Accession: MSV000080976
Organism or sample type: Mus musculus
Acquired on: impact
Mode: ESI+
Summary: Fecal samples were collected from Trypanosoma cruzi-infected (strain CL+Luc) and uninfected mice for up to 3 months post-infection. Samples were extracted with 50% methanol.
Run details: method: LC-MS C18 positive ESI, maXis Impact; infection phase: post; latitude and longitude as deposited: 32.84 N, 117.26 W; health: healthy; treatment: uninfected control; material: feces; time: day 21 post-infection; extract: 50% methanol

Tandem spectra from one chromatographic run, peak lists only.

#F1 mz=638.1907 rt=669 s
mz 636.4091 abund 100
mz 635.4353 abund 77
mz 634.9257 abund 51
mz 634.6729 abund 48
mz 446.2948 abund 39
mz 634.4278 abund 35
mz 417.2698 abund 33

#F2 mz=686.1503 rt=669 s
mz 667.7927 abund 100
mz 667.4560 abund 83
mz 682.8054 abund 77
mz 682.4659 abund 77
mz 683.1365 abund 62
mz 679.4575 abund 53
mz 505.3370 abund 50
mz 621.4175 abund 50
mz 682.9559 abund 50
mz 496.3307 abund 49
mz 389.2543 abund 48
mz 447.2967 abund 47
mz 438.2906 abund 45
mz 467.3125 abund 43
mz 563.3776 abund 43
mz 117.0953 abund 40
mz 668.1254 abund 39
mz 682.7083 abund 37
mz 409.2708 abund 35
mz 438.7915 abund 32
mz 371.2469 abund 31
mz 683.4669 abund 31
mz 525.3571 abund 30
mz 313.2037 abund 25
mz 670.9436 abund 22

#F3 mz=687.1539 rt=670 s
mz 667.7936 abund 100
mz 667.4570 abund 87
mz 685.4568 abund 83
mz 438.2892 abund 82
mz 467.3097 abund 72
mz 409.2689 abund 72
mz 679.4544 abund 70
mz 447.2966 abund 64
mz 505.3368 abund 61
mz 380.2477 abund 53
mz 496.3344 abund 52
mz 621.4208 abund 52
mz 389.2557 abund 51
mz 668.1256 abund 46
mz 563.3782 abund 45
mz 438.7902 abund 37
mz 525.3503 abund 37
mz 117.0958 abund 37
mz 467.8100 abund 35
mz 175.1353 abund 33
mz 525.8553 abund 32
mz 371.2444 abund 30
mz 670.9558 abund 28
mz 680.4647 abund 26
mz 157.1072 abund 26

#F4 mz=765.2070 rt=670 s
mz 701.4807 abund 100
mz 701.8143 abund 91
mz 762.0090 abund 85
mz 716.4865 abund 82
mz 702.1484 abund 79
mz 716.8213 abund 79
mz 117.0956 abund 72
mz 439.2812 abund 70
mz 467.8122 abund 70
mz 468.3059 abund 68
mz 133.0903 abund 67
mz 584.8839 abund 67
mz 175.1395 abund 67
mz 467.3129 abund 66
mz 750.5129 abund 66
mz 447.2923 abund 63
mz 716.1641 abund 60
mz 497.3127 abund 60
mz 621.4194 abund 60
mz 99.0850 abund 58
mz 555.3704 abund 57
mz 526.3420 abund 56
mz 687.1387 abund 53
mz 761.5236 abund 53
mz 511.3414 abund 52
mz 409.2705 abund 51
mz 438.2933 abund 50
mz 686.8018 abund 50

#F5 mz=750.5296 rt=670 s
mz 701.8194 abund 100
mz 702.1483 abund 79
mz 701.4771 abund 56
mz 686.8013 abund 52
mz 702.4873 abund 48
mz 748.5182 abund 40
mz 687.1367 abund 37
mz 679.4601 abund 35
mz 747.5109 abund 32
mz 117.0956 abund 32
mz 731.1647 abund 30
mz 730.8384 abund 29
mz 467.8181 abund 28
mz 447.2933 abund 28
mz 417.2731 abund 25
mz 731.4953 abund 24
mz 747.0109 abund 24
mz 747.2591 abund 24
mz 737.5112 abund 23
mz 747.8442 abund 23
mz 389.2521 abund 23
mz 504.3361 abund 21
mz 687.4684 abund 20
mz 746.7620 abund 20
mz 748.8442 abund 20
mz 233.1796 abund 20
mz 747.7690 abund 20
mz 359.2271 abund 18

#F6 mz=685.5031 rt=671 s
mz 682.4625 abund 100
mz 682.8005 abund 59
mz 447.2931 abund 44
mz 682.1347 abund 44
mz 438.2892 abund 44
mz 467.3116 abund 43
mz 682.7002 abund 38
mz 496.3327 abund 38
mz 682.2014 abund 36
mz 681.9483 abund 35
mz 679.4585 abund 35
mz 409.2691 abund 34
mz 389.2525 abund 33
mz 505.3382 abund 31
mz 525.3508 abund 30
mz 563.3810 abund 30
mz 621.4192 abund 27
mz 467.8116 abund 24
mz 117.0955 abund 23
mz 351.2264 abund 23
mz 380.2484 abund 21
mz 496.8355 abund 19
mz 409.7697 abund 19
mz 680.4661 abund 19
mz 175.1373 abund 18
mz 186.1266 abund 17
mz 554.3726 abund 17
mz 468.3173 abund 16

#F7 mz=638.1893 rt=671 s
mz 635.4249 abund 100
mz 636.4258 abund 56
mz 533.3488 abund 55
mz 197.1210 abund 47
mz 634.9153 abund 45
mz 233.1830 abund 43
mz 635.9108 abund 43

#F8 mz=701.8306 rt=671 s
mz 699.2269 abund 100
mz 489.3245 abund 99
mz 438.2910 abund 96
mz 447.2958 abund 96
mz 699.4720 abund 95
mz 402.2608 abund 94
mz 409.2705 abund 93
mz 679.4605 abund 87
mz 496.3333 abund 85
mz 621.4164 abund 82
mz 518.3441 abund 78
mz 460.3026 abund 77
mz 431.2843 abund 75

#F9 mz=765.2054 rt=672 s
mz 526.3422 abund 100
mz 701.4838 abund 94
mz 438.2888 abund 83
mz 750.1761 abund 77
mz 447.2950 abund 76
mz 410.2619 abund 75
mz 468.3021 abund 70
mz 750.5165 abund 70
mz 686.8124 abund 70
mz 687.1439 abund 69
mz 584.8889 abund 68
mz 701.8196 abund 66
mz 554.3766 abund 66
mz 762.2591 abund 63
mz 439.2810 abund 61
mz 381.2383 abund 59
mz 687.8127 abund 56
mz 679.4551 abund 56
mz 584.3871 abund 55
mz 716.4998 abund 53
mz 737.5043 abund 50
mz 621.4167 abund 49
mz 702.1479 abund 49
mz 313.2019 abund 48
mz 717.1562 abund 47
mz 391.2289 abund 46
mz 563.3801 abund 46
mz 467.3163 abund 45

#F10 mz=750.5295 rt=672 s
mz 701.4829 abund 100
mz 701.8143 abund 93
mz 686.8090 abund 84
mz 702.1495 abund 77
mz 409.2713 abund 62
mz 467.3143 abund 60
mz 747.2677 abund 52
mz 687.1360 abund 49
mz 447.2897 abund 46
mz 748.5392 abund 46
mz 446.7955 abund 46
mz 737.5093 abund 45
mz 446.2914 abund 45
mz 707.9800 abund 43
mz 438.2915 abund 41
mz 731.1684 abund 41
mz 175.1374 abund 40
mz 504.3290 abund 38
mz 679.4647 abund 38
mz 489.3194 abund 38
mz 389.2560 abund 37
mz 747.5032 abund 37
mz 563.3798 abund 37
mz 735.5062 abund 35
mz 475.3051 abund 35
mz 525.3518 abund 35
mz 157.1275 abund 34
mz 687.4841 abund 34

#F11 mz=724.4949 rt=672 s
mz 701.8146 abund 100
mz 701.4794 abund 91
mz 702.1486 abund 75
mz 702.4824 abund 33
mz 702.8170 abund 10
mz 721.1625 abund 8
mz 720.8304 abund 8
mz 721.4927 abund 8
mz 687.1481 abund 6
mz 707.9695 abund 5
mz 132.1062 abund 5
mz 707.7169 abund 5
mz 722.1624 abund 5
mz 703.1567 abund 4
mz 687.4732 abund 3
mz 667.4611 abund 3
mz 707.4742 abund 3
mz 724.4961 abund 3
mz 686.8011 abund 3
mz 721.8206 abund 3
mz 447.2961 abund 3
mz 702.0206 abund 2
mz 708.2219 abund 2
mz 708.4734 abund 2
mz 496.3290 abund 2
mz 722.5139 abund 2
mz 380.2499 abund 2
mz 409.2728 abund 2

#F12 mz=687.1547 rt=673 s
mz 685.4554 abund 100
mz 447.2943 abund 65
mz 438.2906 abund 64
mz 679.4584 abund 63
mz 505.3376 abund 52
mz 621.4180 abund 52
mz 409.2711 abund 51
mz 389.2548 abund 51
mz 467.3115 abund 47
mz 496.3328 abund 43
mz 563.3768 abund 42
mz 117.0953 abund 37
mz 380.2492 abund 31
mz 351.2285 abund 30
mz 525.3506 abund 29
mz 496.8375 abund 27

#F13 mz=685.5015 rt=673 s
mz 438.2901 abund 100
mz 447.2914 abund 100
mz 679.4609 abund 98
mz 467.3120 abund 89
mz 563.3781 abund 85
mz 621.4173 abund 84
mz 505.3361 abund 76
mz 409.2715 abund 73
mz 389.2553 abund 70
mz 380.2472 abund 69
mz 682.4632 abund 64
mz 496.3336 abund 62
mz 525.3547 abund 56
mz 438.7918 abund 44
mz 351.2256 abund 41
mz 682.7984 abund 41
mz 467.8104 abund 38
mz 313.2013 abund 37
mz 496.8330 abund 37
mz 409.7710 abund 37
mz 554.3737 abund 36
mz 117.0957 abund 36
mz 331.2140 abund 34
mz 525.8489 abund 32
mz 175.1369 abund 32
mz 681.9492 abund 32
mz 186.1280 abund 30

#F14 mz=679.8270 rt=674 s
mz 438.2916 abund 100
mz 409.2705 abund 87
mz 467.3117 abund 79
mz 496.3329 abund 64
mz 525.3523 abund 63
mz 447.2949 abund 58
mz 389.2530 abund 55
mz 380.2521 abund 47
mz 117.0955 abund 40
mz 505.3375 abund 37
mz 409.7712 abund 32
mz 467.8102 abund 31
mz 351.2268 abund 31
mz 438.7935 abund 28
mz 331.2096 abund 28
mz 371.2419 abund 26
mz 380.7526 abund 25
mz 496.8344 abund 25
mz 313.2020 abund 25
mz 554.3802 abund 24
mz 233.1781 abund 23
mz 621.4163 abund 23
mz 525.8528 abund 22
mz 677.4590 abund 21
mz 563.3781 abund 19
mz 439.2941 abund 17
mz 186.1290 abund 16
mz 554.8763 abund 16

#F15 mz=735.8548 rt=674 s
mz 687.1398 abund 100
mz 686.8067 abund 80
mz 716.4912 abund 51
mz 716.1566 abund 35
mz 687.4697 abund 34
mz 733.5074 abund 33
mz 687.7997 abund 28
mz 716.8260 abund 25
mz 438.2893 abund 22
mz 380.2486 abund 22
mz 733.1752 abund 21
mz 389.2542 abund 20
mz 117.0917 abund 20
mz 563.3759 abund 18
mz 482.3148 abund 18
mz 467.8102 abund 16
mz 709.4760 abund 16
mz 186.1282 abund 16
mz 621.4198 abund 16
mz 679.4542 abund 16
mz 447.2922 abund 16
mz 467.3145 abund 15
mz 732.4967 abund 15
mz 540.3573 abund 14
mz 496.3385 abund 14
mz 233.1762 abund 14
mz 99.0840 abund 14
mz 175.1398 abund 14

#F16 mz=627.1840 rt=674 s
mz 624.4510 abund 100
mz 624.9542 abund 59
mz 625.4490 abund 43

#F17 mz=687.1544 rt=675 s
mz 685.4570 abund 100
mz 447.2943 abund 56
mz 679.4628 abund 56
mz 496.3331 abund 56
mz 438.2901 abund 56
mz 409.2684 abund 47
mz 467.3113 abund 47
mz 505.3356 abund 43
mz 389.2545 abund 42
mz 621.4142 abund 41
mz 563.3778 abund 41
mz 380.2507 abund 37
mz 117.0956 abund 34
mz 525.3517 abund 32

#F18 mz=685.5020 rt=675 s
mz 438.2890 abund 100
mz 447.2945 abund 92
mz 467.3135 abund 88
mz 679.4609 abund 87
mz 505.3372 abund 86
mz 496.3318 abund 85
mz 621.4183 abund 81
mz 409.2678 abund 74
mz 380.2481 abund 68
mz 389.2540 abund 65
mz 525.3510 abund 62
mz 563.3750 abund 57
mz 467.8109 abund 55
mz 496.8360 abund 50
mz 682.4620 abund 50
mz 409.7690 abund 47
mz 680.4659 abund 45
mz 175.1371 abund 44
mz 438.7936 abund 38
mz 117.0955 abund 37
mz 525.8568 abund 35
mz 622.4225 abund 35
mz 351.2296 abund 35
mz 371.2418 abund 34
mz 380.7513 abund 33

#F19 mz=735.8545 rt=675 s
mz 687.1376 abund 100
mz 686.8041 abund 84
mz 687.4771 abund 80
mz 453.2953 abund 48
mz 687.8136 abund 39
mz 117.0964 abund 38
mz 716.1587 abund 33
mz 716.4860 abund 30
mz 716.8345 abund 27
mz 511.3404 abund 27
mz 175.1346 abund 25
mz 496.8297 abund 24
mz 395.2556 abund 23
mz 424.2765 abund 23
mz 419.2661 abund 22
mz 563.3752 abund 22
mz 273.1922 abund 22
mz 482.3140 abund 21
mz 733.5013 abund 20
mz 496.3340 abund 19
mz 424.7732 abund 19
mz 477.3057 abund 19
mz 438.7946 abund 18
mz 389.2549 abund 18
mz 467.8111 abund 18
mz 679.4676 abund 18
mz 489.3340 abund 17
mz 540.3525 abund 17

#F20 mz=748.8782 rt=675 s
mz 745.5020 abund 100
mz 745.8374 abund 99
mz 504.3287 abund 71
mz 687.1357 abund 61
mz 686.8075 abund 57
mz 533.8501 abund 57
mz 745.1650 abund 55
mz 438.2928 abund 54
mz 447.2927 abund 51
mz 467.3095 abund 48
mz 746.5128 abund 48
mz 701.8130 abund 47
mz 504.8321 abund 46
mz 563.3759 abund 46
mz 475.3099 abund 46
mz 380.2498 abund 42
mz 496.3335 abund 41
mz 505.3312 abund 41
mz 117.0955 abund 39
mz 409.2697 abund 39
mz 747.0038 abund 38
mz 562.3699 abund 38
mz 446.2849 abund 37
mz 746.1839 abund 37
mz 707.9696 abund 36
mz 417.2589 abund 33
mz 702.1484 abund 33
mz 389.2528 abund 33

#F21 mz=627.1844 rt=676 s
mz 624.4468 abund 100
mz 624.9620 abund 81
mz 625.4529 abund 52
mz 115.0794 abund 22
mz 624.0231 abund 18

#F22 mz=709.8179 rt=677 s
mz 687.1404 abund 100
mz 686.8056 abund 85
mz 687.4741 abund 66
mz 687.8092 abund 33
mz 688.1415 abund 15
mz 707.7230 abund 12
mz 707.4736 abund 11
mz 707.9721 abund 10
mz 706.4872 abund 8
mz 706.1522 abund 6
mz 706.8191 abund 6
mz 708.2227 abund 5
mz 688.4797 abund 3
mz 696.4615 abund 3
mz 707.1382 abund 3
mz 692.4744 abund 2
mz 687.2979 abund 2
mz 696.7089 abund 2
mz 692.2197 abund 1
mz 686.9615 abund 1
mz 686.6793 abund 1
mz 685.9530 abund 1
mz 688.8145 abund 1
mz 706.3064 abund 1
mz 708.1418 abund 1
mz 667.7973 abund 1
mz 691.9725 abund 1
mz 688.4286 abund 1

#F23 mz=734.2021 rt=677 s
mz 686.8074 abund 100
mz 687.1444 abund 93
mz 687.4727 abund 69
mz 731.1666 abund 40
mz 482.3195 abund 39
mz 731.5015 abund 33
mz 511.3423 abund 29
mz 730.8300 abund 27
mz 389.2550 abund 23
mz 395.2521 abund 23
mz 447.2934 abund 21
mz 424.2733 abund 21
mz 467.8130 abund 20
mz 409.2747 abund 19
mz 679.4606 abund 19
mz 438.2905 abund 18
mz 453.2958 abund 18
mz 505.3323 abund 18
mz 361.2244 abund 18
mz 731.8299 abund 18
mz 687.8071 abund 17
mz 117.0955 abund 16
mz 569.8853 abund 16
mz 540.3562 abund 16
mz 477.2993 abund 16
mz 115.0799 abund 15
mz 688.1450 abund 14
mz 402.2639 abund 14

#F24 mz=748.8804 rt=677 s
mz 745.5003 abund 100
mz 687.1366 abund 99
mz 446.2872 abund 78
mz 745.1741 abund 76
mz 409.2693 abund 75
mz 745.8339 abund 75
mz 686.8041 abund 69
mz 746.5071 abund 62
mz 117.0954 abund 60
mz 687.4755 abund 58
mz 505.3354 abund 57
mz 489.3271 abund 56
mz 621.4233 abund 55
mz 562.3835 abund 54
mz 701.4785 abund 54
mz 475.3102 abund 53
mz 737.5008 abund 53
mz 746.1668 abund 51
mz 438.2908 abund 50
mz 467.3096 abund 48
mz 446.7900 abund 48
mz 417.2692 abund 47
mz 746.7609 abund 47
mz 533.3525 abund 46
mz 447.2953 abund 46
mz 496.3290 abund 45
mz 504.3312 abund 44
mz 579.3713 abund 38

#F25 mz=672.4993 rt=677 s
mz 670.9456 abund 100
mz 175.1372 abund 95
mz 117.0941 abund 75
mz 670.4495 abund 75
mz 233.1804 abund 66
mz 505.3303 abund 60
mz 87.0485 abund 60
mz 621.4225 abund 60
mz 166.1318 abund 59
mz 157.1293 abund 53
mz 108.0896 abund 50
mz 670.7041 abund 46
mz 389.2550 abund 44
mz 99.0856 abund 43
mz 431.2827 abund 43
mz 447.3005 abund 34
mz 137.1119 abund 33
mz 563.3844 abund 33
mz 186.1258 abund 32
mz 115.0795 abund 31
mz 195.1523 abund 30
mz 519.3397 abund 26
mz 669.4700 abund 25
mz 591.3934 abund 25
mz 613.4046 abund 25
mz 429.2908 abund 25
mz 506.3396 abund 25
mz 409.2654 abund 24

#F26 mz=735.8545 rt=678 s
mz 687.1409 abund 100
mz 686.8076 abund 86
mz 687.4737 abund 79
mz 453.2970 abund 46
mz 424.2778 abund 45
mz 389.2575 abund 42
mz 733.2453 abund 41
mz 438.2921 abund 39
mz 467.3135 abund 38
mz 505.3361 abund 33
mz 482.3165 abund 33
mz 709.4735 abund 31
mz 419.2657 abund 30
mz 447.2974 abund 29
mz 679.4669 abund 29
mz 554.3793 abund 29
mz 117.0959 abund 28
mz 361.2255 abund 27

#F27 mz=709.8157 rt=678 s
mz 687.1406 abund 100
mz 686.8062 abund 84
mz 687.4745 abund 71
mz 687.8114 abund 33
mz 706.4878 abund 19
mz 688.1478 abund 14
mz 706.8223 abund 13
mz 707.7233 abund 12
mz 707.4728 abund 11
mz 706.1536 abund 11
mz 707.9810 abund 7
mz 707.1546 abund 6
mz 708.2208 abund 4
mz 688.4783 abund 4
mz 706.9706 abund 2
mz 696.7076 abund 2
mz 696.9739 abund 2
mz 686.8898 abund 2
mz 692.2239 abund 2
mz 705.8212 abund 2
mz 409.2699 abund 1
mz 687.3521 abund 1
mz 688.8098 abund 1
mz 686.6898 abund 1
mz 687.0239 abund 1
mz 707.2402 abund 1
mz 686.9593 abund 1
mz 674.6955 abund 1

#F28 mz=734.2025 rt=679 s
mz 686.8054 abund 100
mz 687.1422 abund 71
mz 687.4795 abund 52
mz 482.3198 abund 44
mz 453.2975 abund 39
mz 438.2920 abund 37
mz 511.3389 abund 31
mz 409.2682 abund 30
mz 730.8278 abund 29
mz 424.2810 abund 28
mz 419.2632 abund 26
mz 467.3082 abund 26
mz 679.4603 abund 25
mz 709.4788 abund 23
mz 395.2540 abund 23
mz 731.5067 abund 22
mz 593.3855 abund 22
mz 366.2317 abund 21
mz 447.2975 abund 21
mz 535.3488 abund 20
mz 477.3099 abund 20
mz 540.8649 abund 20
mz 438.7997 abund 20
mz 496.8312 abund 19
mz 361.2270 abund 19

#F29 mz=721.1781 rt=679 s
mz 701.8144 abund 100
mz 701.4860 abund 66
mz 702.1534 abund 61
mz 718.9783 abund 46
mz 718.7318 abund 42
mz 719.2252 abund 31
mz 679.4622 abund 30
mz 702.4966 abund 28
mz 719.4819 abund 26
mz 132.1079 abund 26
mz 718.4830 abund 25
mz 380.2502 abund 25
mz 703.2255 abund 21
mz 703.4831 abund 20
mz 460.3053 abund 19
mz 467.3124 abund 19
mz 447.2969 abund 16
mz 718.0068 abund 16
mz 505.3374 abund 13
mz 717.4861 abund 13
mz 175.1359 abund 13
mz 389.2511 abund 12
mz 703.7155 abund 12
mz 496.3404 abund 12
mz 525.3529 abund 12

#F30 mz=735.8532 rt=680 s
mz 687.1362 abund 100
mz 687.4766 abund 84
mz 733.2407 abund 82
mz 686.8010 abund 76
mz 409.2700 abund 67
mz 117.0943 abund 58
mz 482.3148 abund 58
mz 505.3373 abund 54
mz 447.2947 abund 52
mz 679.4647 abund 52
mz 467.3136 abund 52
mz 511.3366 abund 50
mz 380.2488 abund 46
mz 733.4882 abund 45
mz 395.2565 abund 45
mz 540.3571 abund 45
mz 424.2738 abund 40
mz 651.4290 abund 39
mz 733.7358 abund 38

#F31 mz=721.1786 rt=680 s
mz 701.8127 abund 100
mz 701.4766 abund 83
mz 702.1516 abund 53
mz 718.9804 abund 38
mz 718.7261 abund 35
mz 563.3765 abund 35
mz 679.4620 abund 33
mz 719.2313 abund 32
mz 117.0963 abund 31
mz 719.4802 abund 31
mz 132.1051 abund 31
mz 702.4822 abund 29
mz 402.2607 abund 27
mz 467.3136 abund 27
mz 409.2688 abund 26
mz 447.2993 abund 25
mz 186.1295 abund 25
mz 438.2908 abund 24
mz 718.2283 abund 24
mz 718.4801 abund 23
mz 438.7916 abund 21
mz 717.9971 abund 20
mz 373.2416 abund 20
mz 489.3181 abund 20
mz 703.4749 abund 20

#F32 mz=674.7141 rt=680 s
mz 438.2868 abund 100
mz 447.2955 abund 94
mz 389.2545 abund 86
mz 505.3359 abund 84
mz 467.3057 abund 80
mz 117.0953 abund 62
mz 108.0911 abund 59
mz 157.1288 abund 50
mz 621.4216 abund 47
mz 563.3825 abund 46
mz 233.1785 abund 42
mz 115.0795 abund 41
mz 380.2500 abund 40
mz 496.3358 abund 38
mz 525.3564 abund 38
mz 99.0858 abund 37
mz 137.1118 abund 36
mz 409.7708 abund 32
mz 87.0507 abund 32
mz 195.1506 abund 31
mz 409.2675 abund 30
mz 175.1374 abund 30
mz 564.3875 abund 30
mz 351.2250 abund 29
mz 89.0660 abund 28
mz 157.1084 abund 26
mz 670.9587 abund 26
mz 438.7912 abund 26

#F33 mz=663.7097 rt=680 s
mz 660.1874 abund 100
mz 660.7001 abund 66
mz 660.4401 abund 47
mz 661.4178 abund 40
mz 548.3607 abund 38
mz 504.3326 abund 37
mz 541.3448 abund 28
mz 577.3674 abund 28
mz 584.3840 abund 26
mz 578.3708 abund 24
mz 374.2311 abund 24
mz 649.1818 abund 24
mz 505.3185 abund 23
mz 412.2689 abund 23

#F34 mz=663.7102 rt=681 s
mz 660.1948 abund 100
mz 660.9357 abund 88
mz 661.4799 abund 85
mz 366.2288 abund 71
mz 175.0392 abund 69
mz 381.2396 abund 68
mz 504.3297 abund 66
mz 345.2126 abund 64
mz 489.3368 abund 60
mz 555.3522 abund 60
mz 661.1895 abund 59
mz 410.2539 abund 56
mz 380.2597 abund 54
mz 661.3638 abund 53

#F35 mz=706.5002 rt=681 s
mz 687.1378 abund 100
mz 686.8052 abund 97
mz 687.4719 abund 51
mz 703.2286 abund 35
mz 703.4791 abund 34
mz 687.8099 abund 30
mz 703.7244 abund 19
mz 702.9781 abund 18
mz 703.9774 abund 11
mz 688.1427 abund 10
mz 702.8165 abund 8
mz 703.1652 abund 5
mz 688.4761 abund 5
mz 685.9557 abund 5
mz 692.7162 abund 4
mz 702.4835 abund 3
mz 704.2254 abund 3
mz 409.2675 abund 3
mz 438.2879 abund 3
mz 679.4670 abund 3
mz 692.2250 abund 3
mz 686.7057 abund 3
mz 467.3181 abund 2
mz 674.4523 abund 2

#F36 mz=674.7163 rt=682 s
mz 108.0905 abund 100
mz 409.2709 abund 86
mz 505.3395 abund 86
mz 447.2986 abund 82
mz 438.2895 abund 75
mz 621.4186 abund 72
mz 563.3784 abund 71
mz 117.0947 abund 70
mz 186.1271 abund 66
mz 389.2505 abund 66
mz 671.4500 abund 64
mz 380.2498 abund 63
mz 467.3103 abund 63
mz 554.3749 abund 62
mz 175.1386 abund 60
mz 496.3221 abund 60
mz 87.0476 abund 58
mz 417.2622 abund 51
mz 525.3494 abund 46
mz 115.0772 abund 43
mz 439.2794 abund 43
mz 166.0953 abund 43
mz 672.4753 abund 39
mz 670.9385 abund 38
mz 672.7831 abund 37
mz 672.9336 abund 37
mz 409.7715 abund 36
mz 157.1247 abund 35

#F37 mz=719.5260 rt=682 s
mz 716.4848 abund 100
mz 505.3407 abund 45
mz 489.3248 abund 42
mz 563.3831 abund 41
mz 496.3353 abund 39
mz 380.2469 abund 37
mz 665.4395 abund 37
mz 717.2431 abund 37
mz 717.9874 abund 35
mz 117.0943 abund 35
mz 402.2615 abund 34
mz 701.4761 abund 33
mz 716.8280 abund 32
mz 447.2986 abund 32
mz 460.3063 abund 31
mz 467.3138 abund 31
mz 186.1296 abund 31
mz 679.4645 abund 31
mz 716.1569 abund 31
mz 702.9751 abund 30
mz 717.1572 abund 29
mz 525.8535 abund 29
mz 717.4888 abund 27
mz 371.2465 abund 26
mz 389.2552 abund 26

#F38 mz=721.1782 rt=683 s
mz 438.2904 abund 100
mz 409.2674 abund 75
mz 518.3454 abund 74
mz 389.2520 abund 73
mz 665.4485 abund 71
mz 467.3111 abund 68
mz 718.7322 abund 64
mz 380.2511 abund 64
mz 433.2833 abund 62
mz 375.2371 abund 60
mz 525.3506 abund 56
mz 117.0953 abund 55
mz 431.2818 abund 55
mz 447.2849 abund 54
mz 460.3066 abund 54
mz 505.3350 abund 53
mz 402.2619 abund 52
mz 496.3302 abund 50
mz 576.3850 abund 50
mz 718.9734 abund 50
mz 701.4763 abund 48
mz 718.4634 abund 48
mz 489.8269 abund 48

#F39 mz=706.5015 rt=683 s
mz 686.8055 abund 100
mz 687.1382 abund 95
mz 687.4747 abund 63
mz 703.4772 abund 44
mz 703.2257 abund 36
mz 687.8111 abund 27
mz 703.7246 abund 25
mz 702.9743 abund 24
mz 703.9788 abund 17
mz 409.2687 abund 9
mz 447.2920 abund 8
mz 688.1439 abund 8
mz 438.2883 abund 8
mz 389.2503 abund 7
mz 702.8201 abund 7
mz 621.4154 abund 6
mz 692.4694 abund 6
mz 692.2201 abund 6
mz 703.1537 abund 6
mz 685.9581 abund 5
mz 563.3758 abund 5
mz 686.2024 abund 5
mz 525.3536 abund 5
mz 233.1804 abund 5
mz 505.3374 abund 5
mz 704.4894 abund 5
mz 409.7705 abund 5
mz 157.1078 abund 5

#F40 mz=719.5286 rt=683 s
mz 716.4923 abund 100
mz 431.2829 abund 91
mz 489.3221 abund 83
mz 716.1591 abund 75
mz 438.2871 abund 73
mz 117.0973 abund 66
mz 716.8276 abund 65
mz 505.3423 abund 63
mz 447.2950 abund 59
mz 467.3102 abund 59
mz 549.3675 abund 57
mz 717.1521 abund 57
mz 547.3705 abund 53
mz 375.2369 abund 52
mz 402.2615 abund 50
mz 460.3095 abund 49
mz 496.3330 abund 48
mz 717.5028 abund 47
mz 157.1257 abund 46
mz 717.7346 abund 44
mz 389.2531 abund 43
mz 717.2462 abund 43
mz 607.4014 abund 42

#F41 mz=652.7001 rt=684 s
mz 649.4326 abund 100
mz 650.4234 abund 62
mz 649.9389 abund 52
mz 649.1799 abund 44
mz 554.3793 abund 43
mz 533.3607 abund 37
mz 649.6855 abund 37
mz 380.2428 abund 35
mz 548.3473 abund 34
mz 371.2475 abund 32
mz 409.2732 abund 32
mz 511.3345 abund 32
mz 637.4222 abund 32
mz 438.2975 abund 31
mz 461.2986 abund 30
mz 563.3762 abund 30
mz 651.1647 abund 29

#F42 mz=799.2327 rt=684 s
mz 721.1560 abund 100
mz 735.8392 abund 81
mz 525.3564 abund 78
mz 438.2934 abund 72
mz 735.5071 abund 69
mz 409.2726 abund 68
mz 721.4970 abund 63
mz 687.1454 abund 60
mz 687.4653 abund 60
mz 519.3342 abund 54
mz 496.8378 abund 49
mz 496.3293 abund 47
mz 151.0888 abund 44
mz 686.8093 abund 44
mz 795.5278 abund 41
mz 331.2093 abund 40
mz 438.7987 abund 40
mz 612.4139 abund 37
mz 577.3809 abund 37
mz 784.8640 abund 36
mz 351.7320 abund 33
mz 133.0903 abund 32
mz 706.1525 abund 32
mz 505.3449 abund 31
mz 410.2636 abund 31
mz 467.8144 abund 31
mz 555.8733 abund 31
mz 117.0948 abund 29

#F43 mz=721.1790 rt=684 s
mz 438.2919 abund 100
mz 489.3292 abund 99
mz 433.2819 abund 91
mz 679.4611 abund 89
mz 460.3076 abund 89
mz 447.2957 abund 88
mz 409.2714 abund 83
mz 117.0958 abund 81
mz 467.3114 abund 80
mz 518.3502 abund 80
mz 496.3346 abund 77
mz 431.2878 abund 74
mz 621.4183 abund 74
mz 505.3357 abund 68
mz 496.8346 abund 68
mz 380.2500 abund 66
mz 547.3633 abund 65
mz 389.2528 abund 63
mz 438.7953 abund 62
mz 460.8059 abund 62
mz 554.3801 abund 62
mz 665.4436 abund 61

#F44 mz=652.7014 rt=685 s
mz 649.4324 abund 100
mz 649.6925 abund 57
mz 649.1790 abund 55
mz 381.2511 abund 47
mz 496.3305 abund 40
mz 439.2803 abund 39
mz 650.3969 abund 37
mz 648.9477 abund 36
mz 526.3539 abund 36
mz 649.3713 abund 34
mz 606.3939 abund 33
mz 489.3221 abund 32
mz 651.0793 abund 32

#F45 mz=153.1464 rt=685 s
mz 153.1434 abund 100
mz 96.0852 abund 13
mz 125.1119 abund 11
mz 136.0969 abund 5
mz 111.0938 abund 4

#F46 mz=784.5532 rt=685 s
mz 735.8466 abund 100
mz 735.5087 abund 78
mz 736.1730 abund 77
mz 706.1559 abund 63
mz 720.8297 abund 57
mz 706.8269 abund 54
mz 721.1679 abund 50
mz 706.4974 abund 49
mz 410.2637 abund 48
mz 467.3155 abund 43
mz 438.2854 abund 35
mz 687.1420 abund 34
mz 438.7936 abund 33
mz 475.3110 abund 31
mz 736.4967 abund 30
mz 781.8581 abund 29
mz 782.2137 abund 29
mz 496.3271 abund 27
mz 395.7592 abund 26
mz 409.7783 abund 26
mz 699.4676 abund 26
mz 780.8520 abund 26
mz 175.1403 abund 25
mz 782.5482 abund 25
mz 453.2929 abund 24
mz 782.5079 abund 24
mz 555.3583 abund 23
mz 446.2864 abund 23

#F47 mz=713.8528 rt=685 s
mz 711.2249 abund 100
mz 711.4780 abund 93
mz 710.9776 abund 85
mz 711.7272 abund 56
mz 687.4805 abund 38
mz 518.3439 abund 33
mz 438.2957 abund 31
mz 460.3029 abund 31
mz 496.3324 abund 28
mz 409.2709 abund 26
mz 467.3076 abund 25
mz 687.1412 abund 25
mz 489.3234 abund 25
mz 433.2835 abund 24
mz 431.7862 abund 20
mz 380.2538 abund 19
mz 547.3651 abund 18
mz 447.2932 abund 18
mz 402.2625 abund 18
mz 460.8039 abund 18
mz 375.2388 abund 18
mz 711.9771 abund 17
mz 431.2850 abund 17
mz 117.0948 abund 16
mz 687.8152 abund 16
mz 409.7759 abund 15
mz 518.8483 abund 14
mz 688.1445 abund 14

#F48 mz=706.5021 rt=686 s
mz 703.4745 abund 100
mz 703.2261 abund 99
mz 686.8057 abund 82
mz 687.1400 abund 73
mz 467.3075 abund 52
mz 703.7312 abund 51
mz 438.2914 abund 49
mz 679.4619 abund 49
mz 409.2680 abund 47
mz 447.2916 abund 44
mz 687.4730 abund 42
mz 380.2506 abund 40
mz 702.9676 abund 37
mz 525.3528 abund 35
mz 563.3783 abund 33
mz 117.0952 abund 32
mz 496.3292 abund 31
mz 704.2244 abund 30
mz 389.2535 abund 30
mz 505.3354 abund 29
mz 703.9772 abund 28
mz 467.8147 abund 27
mz 554.3750 abund 27
mz 525.8564 abund 27
mz 621.4137 abund 27
mz 687.8042 abund 25
mz 175.1373 abund 25
mz 496.8334 abund 23

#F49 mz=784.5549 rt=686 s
mz 721.1570 abund 100
mz 735.4968 abund 65
mz 468.3032 abund 56
mz 447.2988 abund 56
mz 563.3837 abund 56
mz 735.8412 abund 53
mz 409.7692 abund 52
mz 736.1771 abund 52
mz 720.8277 abund 51
mz 497.3227 abund 50
mz 431.2889 abund 48
mz 439.2795 abund 46
mz 613.9113 abund 46
mz 555.3657 abund 45
mz 409.2729 abund 42
mz 410.2644 abund 42
mz 496.3361 abund 42
mz 769.5279 abund 41
mz 157.1239 abund 38
mz 453.2939 abund 38
mz 679.4565 abund 36
mz 782.1714 abund 36
mz 475.3120 abund 36
mz 313.2021 abund 35
mz 157.1090 abund 34
mz 554.3661 abund 34
mz 706.4788 abund 33
mz 706.8133 abund 33

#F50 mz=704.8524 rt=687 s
mz 703.2261 abund 100
mz 701.8127 abund 67
mz 702.9744 abund 56
mz 701.4811 abund 54
mz 702.1500 abund 53
mz 409.2717 abund 53
mz 438.2926 abund 49
mz 447.2934 abund 43
mz 467.3092 abund 43
mz 380.2499 abund 39
mz 505.3339 abund 37
mz 687.1395 abund 32
mz 686.8052 abund 31
mz 563.3749 abund 30
mz 702.4852 abund 30
mz 679.4567 abund 30
mz 496.3311 abund 28
mz 389.2547 abund 27
mz 496.8342 abund 27
mz 621.4163 abund 25
mz 175.1369 abund 23
mz 438.7914 abund 23
mz 554.3713 abund 21
mz 409.7708 abund 20
mz 525.3524 abund 19
mz 685.7070 abund 17
mz 467.8149 abund 17
mz 554.8765 abund 17

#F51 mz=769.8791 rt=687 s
mz 721.1609 abund 100
mz 720.8303 abund 82
mz 721.4954 abund 70
mz 750.5059 abund 41
mz 750.1954 abund 41
mz 767.5223 abund 34
mz 706.4794 abund 32
mz 706.1556 abund 25
mz 175.1379 abund 25
mz 721.8388 abund 25
mz 750.8475 abund 22
mz 226.9519 abund 21
mz 475.3046 abund 18
mz 117.0962 abund 18
mz 766.8246 abund 18
mz 446.7967 abund 17
mz 554.3723 abund 17
mz 467.3139 abund 17
mz 380.2502 abund 16
mz 447.2988 abund 16
mz 460.3032 abund 15
mz 504.8269 abund 15
mz 687.1248 abund 14
mz 751.7833 abund 14
mz 424.2762 abund 14
mz 438.2869 abund 14
mz 176.0676 abund 13
mz 707.1578 abund 13
